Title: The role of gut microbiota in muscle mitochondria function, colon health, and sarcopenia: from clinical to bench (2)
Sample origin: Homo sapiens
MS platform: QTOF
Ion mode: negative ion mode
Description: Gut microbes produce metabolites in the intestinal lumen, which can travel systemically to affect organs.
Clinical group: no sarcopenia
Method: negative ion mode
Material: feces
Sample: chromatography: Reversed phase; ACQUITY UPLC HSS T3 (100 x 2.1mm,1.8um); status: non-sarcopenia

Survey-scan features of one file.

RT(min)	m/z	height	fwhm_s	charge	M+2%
11.57	243.916	3.0e2	3	-	-
11.57	457.327	1.2e3	5	1	-
11.57	156.944	9.6e2	5	-	-
11.58	174.967	4.6e2	81	-	-
11.58	138.891	4.5e2	6	-	-
11.60	469.911	3.0e2	4	-	-
11.62	268.953	8.9e2	141	-	-
11.63	60.988	5.9e2	105	-	-
11.67	138.890	3.8e2	6	-	-
11.67	284.931	7.3e2	80	-	-
11.69	226.977	8.5e2	69	-	-
11.69	243.916	4.7e2	7	-	-
11.69	340.867	4.3e2	3	-	-
11.70	612.893	4.2e2	145	-	-
11.70	379.178	3.4e2	2	-	-
11.71	216.853	9.2e2	4	-	-
11.71	494.256	4.6e2	2	-	-
11.72	469.912	2.6e2	2	-	-
11.72	628.871	2.6e2	2	-	-
11.77	204.970	5.9e2	84	-	-
11.81	529.866	6.1e2	107	-	-
11.81	656.880	2.7e2	4	-	-
11.83	138.890	3.3e2	5	-	-
11.84	628.869	2.5e2	4	-	-
11.87	499.916	7.1e2	130	-	-
11.88	469.911	3.9e2	12	-	-
11.90	983.988	2.8e2	5	-	-
11.91	364.938	7.3e2	119	-	-
11.91	190.944	2.9e2	6	-	-
11.92	786.839	3.8e2	26	-	-
11.96	258.863	2.7e2	3	-	-
11.98	114.990	4.0e2	16	-	-
11.98	299.906	3.8e2	4	-	-
12.01	768.861	4.8e2	211	-	-
12.03	955.968	2.6e2	3	-	-
12.04	650.865	6.0e2	147	-	-
12.04	469.910	2.7e2	4	-	-
12.06	110.984	9.6e2	152	-	-
12.06	154.945	4.4e2	3	-	-
12.07	197.963	1.3e3	3	-	-
12.07	366.224	1.1e3	2	-	-
12.07	103.977	1.0e3	3	-	-
12.07	97.931	5.8e2	3	-	-
12.07	485.281	5.8e2	2	-	-
12.07	160.937	5.2e2	4	-	-
12.07	381.172	4.7e2	2	-	-
12.08	84.938	3.2e2	3	-	-
12.09	493.292	6.3e2	3	-	-
12.09	276.990	4.9e2	2	-	-
12.10	101.002	1.2e3	4	-	-
12.10	467.276	8.2e2	4	-	-
12.10	181.072	5.2e2	10	-	-
12.10	138.019	4.9e2	2	-	-
12.10	509.286	4.7e2	2	-	-
12.10	639.555	4.6e2	2	-	-
12.11	255.232	1.1e3	5	-	-
12.11	337.235	7.3e2	2	-	-
12.11	279.232	5.3e2	4	-	-
12.12	365.030	8.0e2	2	-	-
12.13	201.957	8.5e2	2	-	-
12.13	269.248	5.1e2	11	-	-
12.13	395.274	4.9e2	5	-	-
12.13	283.259	2.8e2	5	-	-
12.14	157.035	1.2e3	3	-	-
12.14	439.236	8.8e2	5	-	-
12.14	397.008	8.4e2	2	-	-
12.14	538.995	5.7e2	7	-	-
12.15	346.011	1.1e3	2	-	-
12.15	599.004	9.1e2	2	-	-
12.15	756.992	7.2e2	2	-	-
12.15	616.979	5.5e2	4	-	-
12.15	696.983	5.1e2	5	-	-
12.15	520.995	4.8e2	2	-	-
12.16	674.991	1.2e3	2	-	-
12.16	156.982	8.5e2	6	-	-
12.16	334.974	7.0e2	8	-	-
12.16	129.024	5.0e2	7	-	-
12.16	381.958	4.9e2	8	-	-
12.16	352.942	4.5e2	9	-	-
12.16	412.985	4.3e2	6	-	-
12.16	774.968	3.6e2	3	-	-
12.16	597.225	3.5e2	2	-	-
12.16	336.969	2.6e2	3	-	-
12.16	536.972	1.2e3	3	-	-
12.16	848.956	1.1e3	2	-	-
12.16	632.955	9.7e2	5	-	-
12.16	174.993	8.7e2	7	-	-
12.16	694.961	7.5e2	3	-	-
12.16	554.946	6.4e2	5	-	-
12.16	177.957	3.3e2	6	-	-
12.16	618.973	3.2e2	2	-	-
12.16	808.923	2.9e2	2	-	-
12.17	772.970	1.2e3	3	-	-
12.17	377.966	9.8e2	10	-	-
12.17	175.962	8.9e2	5	-	-
12.17	790.942	7.5e2	4	-	-
12.17	710.936	5.5e2	3	-	-
12.17	350.947	5.4e2	12	-	-
12.17	866.929	5.3e2	2	-	-
12.17	792.940	5.2e2	3	-	-
12.17	634.951	4.5e2	5	-	-
12.17	728.907	4.1e2	2	-	-
12.17	930.957	4.1e2	2	-	-
12.18	414.929	9.7e2	3	-	-
12.18	238.969	8.7e2	6	-	-
12.18	474.966	8.6e2	6	-	-
12.18	131.972	6.1e2	5	-	-
12.18	428.962	3.9e2	5	-	-
12.18	586.897	3.6e2	2	-	-
12.18	726.913	2.9e2	2	-	-
12.18	714.953	2.9e2	3	-	-
12.18	510.905	2.9e2	3	-	-
12.19	370.919	9.3e2	4	-	-
12.19	368.922	8.8e2	6	-	-
12.19	413.912	6.7e2	7	-	-
12.19	568.926	6.1e2	3	-	-
12.19	650.930	5.7e2	4	-	-
12.19	570.921	4.8e2	3	-	-
12.19	652.924	4.2e2	3	-	-
12.19	240.968	3.3e2	3	-	-
12.20	212.927	1.1e3	8	-	-
12.20	270.974	9.1e2	12	-	-
12.20	176.985	7.1e2	13	-	-
12.20	386.892	6.7e2	6	-	-
12.20	388.888	5.3e2	7	-	-
12.20	415.907	5.1e2	6	-	-
12.20	316.978	4.9e2	8	-	-
12.20	190.984	3.9e2	3	-	-
12.20	221.024	3.9e2	5	-	-
12.20	476.962	3.8e2	6	-	-
12.20	263.035	3.5e2	3	-	-
12.21	239.945	4.5e2	6	-	-
12.21	346.878	3.3e2	5	-	-
12.22	237.950	1.1e3	8	-	-
12.22	361.988	8.2e2	9	-	-
12.22	370.890	4.8e2	8	-	-
12.22	231.978	4.1e2	8	-	-
12.22	390.884	2.6e2	4	-	-
12.23	372.885	4.5e2	10	-	-
12.23	395.939	3.6e2	4	-	-
12.23	151.918	3.2e2	6	-	-
12.23	143.991	3.1e2	3	-	-
12.24	379.961	9.1e2	8	-	-
12.24	204.000	8.8e2	10	-	-
12.24	274.918	6.0e2	12	-	-
12.25	434.918	3.3e2	2	-	-
12.26	352.917	1.2e3	8	-	-
12.26	770.861	2.8e2	6	-	-
12.26	103.977	5.5e2	6	-	-
12.26	215.901	3.9e2	6	-	-
12.27	61.989	1.3e3	6	-	-
12.27	188.882	5.3e2	8	-	-
12.27	119.037	3.7e2	6	-	-
12.28	212.902	7.2e2	8	-	-
12.28	129.870	6.2e2	7	-	-
12.28	186.886	5.0e2	9	-	-
12.28	178.951	4.8e2	8	-	-
12.28	101.002	4.4e2	7	-	-
12.29	150.938	5.0e2	9	-	-
12.29	148.968	4.7e2	27	-	-
12.29	279.233	4.2e2	9	-	-
12.29	194.881	3.3e2	5	-	-
12.30	254.949	1.1e3	9	-	-
12.30	214.896	6.0e2	8	-	-
12.30	213.906	5.6e2	6	-	-
12.30	981.016	4.3e2	14	-	-
12.31	240.924	9.1e2	5	-	-
12.31	127.873	5.4e2	11	-	-
12.31	206.975	4.4e2	5	-	-
12.31	194.956	1.2e3	7	-	-
12.31	276.931	6.5e2	8	-	-
12.31	159.940	3.5e2	3	-	-
12.33	218.875	5.2e2	3	-	-
12.33	168.834	3.9e2	5	-	-
12.33	172.831	3.4e2	2	-	-
12.34	189.861	1.0e3	4	-	-
12.34	191.858	9.5e2	4	-	-
12.34	141.937	6.8e2	2	-	-
12.34	216.880	6.5e2	14	-	-
12.34	170.834	5.0e2	3	-	-
12.34	179.910	4.1e2	2	-	-
12.35	145.865	1.2e3	4	-	-
12.35	177.913	1.1e3	3	-	-
12.35	134.868	5.8e2	14	-	-
12.36	232.871	3.0e2	10	-	-
12.36	166.835	1.2e3	5	-	-
12.36	168.913	1.0e3	6	-	-
12.36	94.981	5.8e2	5	-	-
12.36	157.863	5.7e2	8	-	-
12.37	190.853	9.5e2	7	-	-
12.37	170.910	6.7e2	6	-	-
12.37	146.866	6.2e2	2	-	-
12.37	172.882	5.9e2	17	-	-
12.37	208.824	5.5e2	6	-	-
12.37	144.870	4.7e2	3	-	-
12.37	192.850	4.2e2	4	-	-
12.37	182.930	3.9e2	7	-	-
12.37	200.805	3.8e2	3	-	-
12.37	94.926	3.5e2	2	-	-
12.37	250.874	3.0e2	3	-	-
